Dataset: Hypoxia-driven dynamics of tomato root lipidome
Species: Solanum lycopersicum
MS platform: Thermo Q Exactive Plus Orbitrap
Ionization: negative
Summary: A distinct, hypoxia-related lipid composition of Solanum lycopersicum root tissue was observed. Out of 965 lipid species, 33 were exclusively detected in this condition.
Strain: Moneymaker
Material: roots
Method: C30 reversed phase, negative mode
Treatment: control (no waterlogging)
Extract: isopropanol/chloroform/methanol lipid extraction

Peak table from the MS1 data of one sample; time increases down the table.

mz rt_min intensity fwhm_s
117.9350 17.96 5.5e5 6
113.9249 17.96 4.1e5 8
112.9451 17.97 1.7e5 5
112.9803 17.97 1.5e5 10
112.9803 17.99 1.6e5 6
113.9875 18.01 5.4e5 4
158.9896 18.02 7.7e4 8
773.5802 18.04 8.2e4 9
113.0229 18.07 2.1e5 10
736.5715 18.07 1.6e5 10
782.5614 18.07 1.2e5 10
239.0595 18.08 6.9e4 9
113.9875 18.09 5.2e5 6
668.5840 18.09 1.5e5 10
138.0185 18.09 1.2e5 27
117.9350 18.13 6.8e5 7
113.0234 18.15 1.9e5 4
134.9206 18.17 9.7e4 20
160.8915 18.17 7.5e4 2
130.9277 18.18 2.1e5 9
113.9876 18.19 5.0e5 3
142.9278 18.20 4.5e5 9
100.9245 18.20 2.5e5 27
112.9460 18.20 1.7e5 6
112.9804 18.20 1.6e5 16
221.8784 18.20 1.4e5 238
118.9228 18.21 4.4e5 11
160.9174 18.21 2.4e5 94
213.9102 18.21 2.1e5 103
874.6634 18.21 2.0e5 14
130.9277 18.21 1.8e5 13
201.8584 18.21 7.0e4 13
113.9249 18.22 5.3e5 22
117.9177 18.22 3.2e5 32
114.9327 18.22 3.1e5 30
872.6381 18.22 8.3e4 10
854.5920 18.27 2.6e5 12
113.0234 18.27 1.8e5 3
115.9594 18.27 7.8e4 20
112.9461 18.28 1.4e5 3
115.9604 18.28 7.2e4 7
117.9351 18.29 6.1e5 4
112.9804 18.31 1.7e5 13
158.9677 18.31 7.1e4 24
142.9278 18.32 3.8e5 8
884.6391 18.33 2.8e5 11
814.5773 18.33 9.0e4 12
113.0226 18.34 2.1e5 7
652.5871 18.37 6.6e4 11
698.5945 18.38 6.6e5 11
812.5719 18.38 4.1e5 13
112.9449 18.40 1.8e5 3
142.9278 18.44 3.5e5 4
158.9811 18.44 6.7e4 33
113.0228 18.44 2.3e5 11
158.9897 18.44 9.9e4 26
115.9600 18.46 7.0e4 2
113.9249 18.47 4.3e5 3
149.9358 18.47 3.9e5 5
112.9804 18.47 2.0e5 14
115.9154 18.47 7.2e4 19
127.0387 18.47 6.8e4 4
844.5984 18.50 1.9e5 15
113.9249 18.52 4.3e5 5
113.9875 18.53 6.1e5 9
149.9358 18.53 3.5e5 2
112.9454 18.53 1.9e5 9
112.9804 18.54 1.7e5 10
843.5955 18.55 6.3e5 15
103.0386 18.55 1.3e5 102
113.9876 18.56 6.1e5 10
113.0227 18.57 2.0e5 5
160.8916 18.57 7.4e4 27
113.0238 18.58 1.8e5 6
112.9463 18.58 1.6e5 3
158.9675 18.58 6.7e4 9
158.9897 18.59 8.4e4 12
113.9249 18.61 4.2e5 4
872.6391 18.61 3.0e5 11
112.9804 18.62 1.9e5 8
130.9278 18.62 1.7e5 8
856.6524 18.63 1.2e5 11
113.9249 18.66 4.5e5 2
113.0227 18.68 2.2e5 6
112.9808 18.68 1.8e5 7
142.9279 18.70 3.6e5 22
112.9800 18.70 1.8e5 11
134.9206 18.70 9.6e4 20
334.8548 18.70 8.6e4 34
160.8916 18.70 7.5e4 7
115.9155 18.70 7.0e4 17
258.9008 18.72 6.5e5 48
134.8934 18.72 4.1e5 30
100.9245 18.72 2.3e5 27
117.9177 18.73 2.9e5 20
200.8582 18.75 2.6e5 36
112.9464 18.75 1.6e5 7
210.9159 18.75 1.2e5 38
259.9007 18.76 1.4e5 37
158.9813 18.76 6.8e4 29
